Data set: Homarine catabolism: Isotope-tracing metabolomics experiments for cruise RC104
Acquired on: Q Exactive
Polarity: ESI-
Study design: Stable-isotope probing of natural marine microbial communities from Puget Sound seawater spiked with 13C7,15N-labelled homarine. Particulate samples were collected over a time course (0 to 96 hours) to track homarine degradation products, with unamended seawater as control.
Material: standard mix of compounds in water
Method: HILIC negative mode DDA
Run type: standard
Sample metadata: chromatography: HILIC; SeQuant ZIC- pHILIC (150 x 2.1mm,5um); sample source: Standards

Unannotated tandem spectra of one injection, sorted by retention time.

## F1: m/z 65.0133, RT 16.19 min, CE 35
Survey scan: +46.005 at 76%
```
64.005 | 2
64.969 | 1
65.013 | 100
```

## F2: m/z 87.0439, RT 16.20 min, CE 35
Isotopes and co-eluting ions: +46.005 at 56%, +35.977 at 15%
```
69.074 | 3
69.078 | 3
72.059 | 4
72.100 | 4
87.044 | 100
```

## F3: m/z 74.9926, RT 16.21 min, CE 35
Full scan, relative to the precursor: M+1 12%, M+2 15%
```
74.993 | 100
```

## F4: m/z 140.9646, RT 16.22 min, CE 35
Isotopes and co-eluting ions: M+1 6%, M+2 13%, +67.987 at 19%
```
63.961 | 4
74.993 | 100
75.993 | 1
114.009 | 1
140.965 | 2
```

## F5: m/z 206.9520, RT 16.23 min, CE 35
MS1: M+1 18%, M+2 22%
```
74.993 | 1
132.983 | 7
188.942 | 1
206.952 | 100
```

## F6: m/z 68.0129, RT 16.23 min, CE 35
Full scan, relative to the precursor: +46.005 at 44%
```
50.002 | 35
63.922 | 1
65.997 | 4
68.013 | 100
```

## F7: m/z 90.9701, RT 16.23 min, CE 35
```
50.002 | 2
56.023 | 1
60.902 | 1
66.024 | 1
67.054 | 1
74.990 | 12
90.970 | 100
```

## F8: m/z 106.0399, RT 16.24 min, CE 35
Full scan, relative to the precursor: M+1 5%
```
59.995 | 1
63.978 | 1
64.018 | 10
65.013 | 16
79.029 | 1
106.040 | 100
```

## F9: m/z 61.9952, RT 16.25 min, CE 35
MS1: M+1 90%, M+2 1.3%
```
60.992 | 1
61.987 | 100
61.995 | 35
```

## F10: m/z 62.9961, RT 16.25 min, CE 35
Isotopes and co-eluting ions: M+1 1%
```
60.992 | 1
62.996 | 100
```

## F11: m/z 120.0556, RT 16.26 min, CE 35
```
61.987 | 2
65.013 | 4
65.088 | 1
65.997 | 2
68.977 | 1
71.948 | 1
79.029 | 4
93.045 | 2
94.992 | 4
105.032 | 2
120.056 | 100
```

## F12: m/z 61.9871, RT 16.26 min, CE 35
```
60.992 | 1
61.987 | 100
61.995 | 35
```

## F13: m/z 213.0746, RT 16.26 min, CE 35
```
63.961 | 9
64.969 | 21
65.969 | 1
66.965 | 1
92.049 | 3
93.053 | 3
136.043 | 3
137.046 | 2
141.001 | 3
142.004 | 4
146.097 | 1
147.100 | 7
148.112 | 2
149.116 | 12
156.012 | 2
157.015 | 2
213.078 | 100
```

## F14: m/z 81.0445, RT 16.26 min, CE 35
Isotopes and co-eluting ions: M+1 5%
```
64.018 | 4
65.013 | 17
69.894 | 1
78.958 | 1
81.045 | 100
```

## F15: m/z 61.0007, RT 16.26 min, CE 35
```
60.992 | 100
```

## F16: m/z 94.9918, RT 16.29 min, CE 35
```
76.969 | 100
94.992 | 15
```

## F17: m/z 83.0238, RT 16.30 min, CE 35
```
56.000 | 1
65.013 | 1
83.024 | 100
```

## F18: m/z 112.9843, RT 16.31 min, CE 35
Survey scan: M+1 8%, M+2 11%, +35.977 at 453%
```
68.995 | 100
78.072 | 1
84.941 | 1
86.082 | 1
93.933 | 1
112.985 | 4
```

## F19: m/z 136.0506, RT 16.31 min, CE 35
```
64.969 | 13
65.013 | 15
73.946 | 14
76.990 | 21
77.013 | 14
94.040 | 16
95.024 | 21
96.032 | 39
106.040 | 22
109.040 | 23
118.040 | 43
133.984 | 25
136.051 | 100
```

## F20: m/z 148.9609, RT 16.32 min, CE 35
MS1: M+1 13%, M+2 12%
```
74.993 | 54
75.994 | 1
90.970 | 1
106.040 | 1
148.961 | 100
```

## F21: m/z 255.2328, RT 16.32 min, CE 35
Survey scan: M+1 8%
```
74.993 | 2
79.946 | 1
148.961 | 1
194.958 | 1
202.954 | 1
207.949 | 2
215.944 | 2
215.954 | 1
216.954 | 1
219.995 | 1
224.960 | 1
228.933 | 2
228.944 | 2
229.943 | 2
237.951 | 1
241.923 | 4
241.935 | 2
242.923 | 1
242.935 | 1
250.939 | 2
251.939 | 1
255.233 | 100
```

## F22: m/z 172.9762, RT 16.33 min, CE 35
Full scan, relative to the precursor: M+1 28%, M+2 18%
```
65.013 | 4
67.029 | 2
74.993 | 48
81.045 | 2
90.970 | 15
91.029 | 4
105.045 | 2
106.040 | 2
119.024 | 3
130.040 | 2
131.024 | 1
131.035 | 2
132.056 | 8
132.983 | 100
133.984 | 3
134.988 | 1
146.035 | 4
146.071 | 1
154.947 | 10
154.959 | 14
168.820 | 1
172.976 | 89
```

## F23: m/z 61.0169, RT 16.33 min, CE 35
```
60.992 | 100
```

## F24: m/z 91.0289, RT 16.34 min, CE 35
```
50.002 | 21
59.966 | 7
74.990 | 100
91.029 | 98
```

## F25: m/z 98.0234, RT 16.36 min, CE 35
```
51.024 | 3
70.029 | 3
73.890 | 2
91.029 | 3
98.024 | 100
```

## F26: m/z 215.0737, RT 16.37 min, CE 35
```
64.969 | 1
65.957 | 11
66.965 | 22
74.993 | 2
92.049 | 2
93.053 | 4
132.983 | 3
138.039 | 2
139.042 | 1
142.996 | 3
144.000 | 5
144.008 | 4
147.100 | 9
148.961 | 15
149.116 | 14
158.008 | 2
159.011 | 3
171.019 | 1
174.941 | 4
188.953 | 2
192.951 | 3
215.074 | 100
```

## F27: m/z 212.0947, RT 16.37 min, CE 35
```
63.961 | 44
64.969 | 100
91.980 | 3
92.049 | 27
93.033 | 3
134.027 | 3
136.043 | 22
141.001 | 39
146.097 | 32
148.112 | 56
156.012 | 18
```

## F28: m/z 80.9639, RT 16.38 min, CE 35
```
64.018 | 3
65.013 | 12
80.964 | 100
```

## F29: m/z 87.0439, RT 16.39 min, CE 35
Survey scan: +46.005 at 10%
```
50.336 | 3
53.159 | 3
53.398 | 3
53.807 | 3
54.184 | 3
68.501 | 4
74.516 | 3
74.586 | 4
74.643 | 3
87.044 | 100
```

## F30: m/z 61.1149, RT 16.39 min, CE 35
```
60.992 | 100
```

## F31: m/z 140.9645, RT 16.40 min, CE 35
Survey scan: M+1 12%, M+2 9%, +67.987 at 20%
```
63.961 | 5
74.993 | 100
75.993 | 1
140.965 | 2
```

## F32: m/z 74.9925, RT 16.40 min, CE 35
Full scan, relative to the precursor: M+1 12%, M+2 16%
```
74.993 | 100
```

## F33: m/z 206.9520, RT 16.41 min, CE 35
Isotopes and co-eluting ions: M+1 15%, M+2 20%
```
74.993 | 1
132.983 | 7
188.941 | 1
206.952 | 100
```

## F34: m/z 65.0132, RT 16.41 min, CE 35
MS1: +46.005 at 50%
```
63.961 | 1
64.006 | 2
65.013 | 100
```

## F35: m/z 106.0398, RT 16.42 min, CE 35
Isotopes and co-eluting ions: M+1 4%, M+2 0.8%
```
59.995 | 1
64.018 | 12
65.013 | 15
79.029 | 1
106.040 | 100
```

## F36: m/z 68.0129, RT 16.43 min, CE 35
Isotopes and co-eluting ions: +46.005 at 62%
```
50.002 | 37
65.997 | 3
68.013 | 100
```

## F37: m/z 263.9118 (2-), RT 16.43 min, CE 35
```
134.046 | 25
202.947 | 23
203.448 | 17
215.937 | 77
216.438 | 23
217.516 | 22
217.529 | 26
224.943 | 98
225.443 | 25
228.927 | 39
229.427 | 15
237.932 | 100
238.433 | 42
246.937 | 14
250.412 | 18
250.910 | 25
250.923 | 86
251.422 | 34
259.428 | 18
259.927 | 59
263.912 | 33
272.916 | 18
```

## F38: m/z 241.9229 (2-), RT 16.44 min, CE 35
```
56.084 | 9
64.750 | 9
71.715 | 9
74.993 | 55
75.993 | 10
85.629 | 9
86.467 | 9
117.676 | 8
120.527 | 8
123.566 | 9
145.152 | 9
175.974 | 9
215.943 | 35
216.444 | 14
228.933 | 96
228.944 | 14
229.434 | 26
241.923 | 100
250.940 | 15
254.912 | 10
330.938 | 9
351.166 | 9
```

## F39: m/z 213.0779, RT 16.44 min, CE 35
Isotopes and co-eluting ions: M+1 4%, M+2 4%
```
63.961 | 10
64.969 | 21
65.969 | 2
66.965 | 1
92.049 | 3
93.053 | 4
136.043 | 3
137.046 | 2
141.001 | 4
142.004 | 5
146.097 | 1
147.100 | 7
148.113 | 1
149.116 | 12
156.012 | 1
157.015 | 3
213.078 | 100
```

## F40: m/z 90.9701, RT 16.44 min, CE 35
```
50.002 | 2
74.990 | 11
90.970 | 100
```

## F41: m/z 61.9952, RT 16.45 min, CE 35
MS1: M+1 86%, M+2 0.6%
```
61.987 | 100
61.995 | 36
```

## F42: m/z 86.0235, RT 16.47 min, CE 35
```
58.370 | 8
65.167 | 9
65.718 | 8
68.504 | 10
68.912 | 8
71.029 | 7
71.470 | 8
72.826 | 8
74.634 | 9
74.653 | 8
74.737 | 8
86.024 | 100
```

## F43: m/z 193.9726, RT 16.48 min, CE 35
```
74.993 | 2
136.114 | 1
165.901 | 2
191.975 | 4
193.973 | 100
```

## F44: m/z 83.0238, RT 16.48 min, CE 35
```
65.013 | 1
83.024 | 100
```

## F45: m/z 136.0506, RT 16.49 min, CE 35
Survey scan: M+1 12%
```
58.022 | 15
63.961 | 22
65.013 | 26
67.029 | 37
71.093 | 13
76.990 | 19
94.040 | 26
95.024 | 15
96.032 | 48
106.040 | 27
109.040 | 27
118.040 | 24
133.984 | 22
136.051 | 100
```

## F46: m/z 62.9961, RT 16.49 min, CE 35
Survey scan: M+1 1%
```
62.996 | 100
```

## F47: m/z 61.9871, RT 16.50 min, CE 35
```
60.992 | 1
61.987 | 100
61.995 | 37
```

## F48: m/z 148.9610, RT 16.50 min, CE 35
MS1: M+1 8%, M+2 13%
```
74.993 | 54
75.993 | 1
90.970 | 1
106.040 | 1
121.051 | 1
122.035 | 1
148.961 | 100
```

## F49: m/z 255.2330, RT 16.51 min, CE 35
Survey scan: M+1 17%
```
74.993 | 2
172.976 | 1
194.959 | 1
207.949 | 3
215.944 | 1
215.954 | 1
219.131 | 1
219.144 | 1
224.959 | 1
228.933 | 3
228.945 | 1
229.931 | 1
229.944 | 2
241.923 | 4
241.935 | 1
242.922 | 1
242.934 | 1
250.940 | 2
255.233 | 100
```

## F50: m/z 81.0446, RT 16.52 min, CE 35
```
55.036 | 1
64.018 | 5
65.013 | 18
74.903 | 1
81.045 | 100
```

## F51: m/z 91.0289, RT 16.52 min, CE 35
```
50.002 | 33
59.966 | 5
74.990 | 76
91.029 | 100
```

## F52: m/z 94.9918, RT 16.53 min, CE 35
```
76.969 | 100
94.992 | 17
```

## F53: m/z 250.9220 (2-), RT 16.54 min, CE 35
```
74.992 | 14
123.566 | 10
202.947 | 31
203.448 | 17
211.953 | 9
215.937 | 56
216.438 | 15
224.455 | 17
224.942 | 86
224.954 | 28
225.443 | 25
226.969 | 9
228.927 | 11
232.953 | 16
237.905 | 17
237.920 | 10
237.932 | 73
238.433 | 17
250.922 | 26
268.965 | 25
276.943 | 100
294.952 | 10
```

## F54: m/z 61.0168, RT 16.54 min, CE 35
```
60.992 | 100
```

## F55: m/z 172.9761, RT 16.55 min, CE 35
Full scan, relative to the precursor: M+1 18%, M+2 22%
```
63.044 | 1
65.013 | 4
65.997 | 1
67.029 | 3
74.993 | 43
81.045 | 2
90.970 | 11
91.029 | 4
105.045 | 3
106.040 | 4
119.024 | 4
130.040 | 1
131.035 | 2
132.056 | 11
132.983 | 100
133.984 | 3
146.035 | 6
146.072 | 2
149.962 | 1
154.947 | 10
154.959 | 11
172.976 | 81
```

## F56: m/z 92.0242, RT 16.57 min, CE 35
```
50.002 | 7
51.930 | 2
65.013 | 100
75.989 | 2
92.024 | 57
```

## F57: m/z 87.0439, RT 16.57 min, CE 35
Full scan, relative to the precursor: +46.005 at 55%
```
50.237 | 4
52.075 | 3
53.508 | 3
56.867 | 3
65.650 | 3
65.668 | 4
68.450 | 3
71.375 | 3
71.391 | 3
71.529 | 4
73.249 | 3
74.478 | 3
74.565 | 3
74.605 | 3
80.145 | 3
81.555 | 3
87.044 | 100
```

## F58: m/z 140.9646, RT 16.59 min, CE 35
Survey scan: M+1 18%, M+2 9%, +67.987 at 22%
```
63.961 | 6
74.993 | 100
75.993 | 2
93.033 | 1
140.965 | 1
```

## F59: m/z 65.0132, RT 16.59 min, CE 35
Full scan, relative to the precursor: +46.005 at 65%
```
64.006 | 3
64.969 | 1
65.013 | 100
```

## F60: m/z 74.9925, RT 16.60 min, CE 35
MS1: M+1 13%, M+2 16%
```
74.993 | 100
```

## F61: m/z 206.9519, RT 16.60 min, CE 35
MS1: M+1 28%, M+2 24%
```
74.993 | 1
132.983 | 7
206.952 | 100
```

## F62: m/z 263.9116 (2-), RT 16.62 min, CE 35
```
74.993 | 11
134.046 | 13
202.947 | 25
215.937 | 62
216.438 | 20
224.943 | 74
225.443 | 40
228.927 | 31
237.433 | 12
237.921 | 21
237.933 | 100
238.433 | 32
246.937 | 13
250.412 | 13
250.910 | 14
250.922 | 82
251.423 | 26
259.429 | 21
259.928 | 29
263.913 | 17
272.917 | 21
281.922 | 15
```

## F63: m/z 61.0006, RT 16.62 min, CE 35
```
60.992 | 100
```
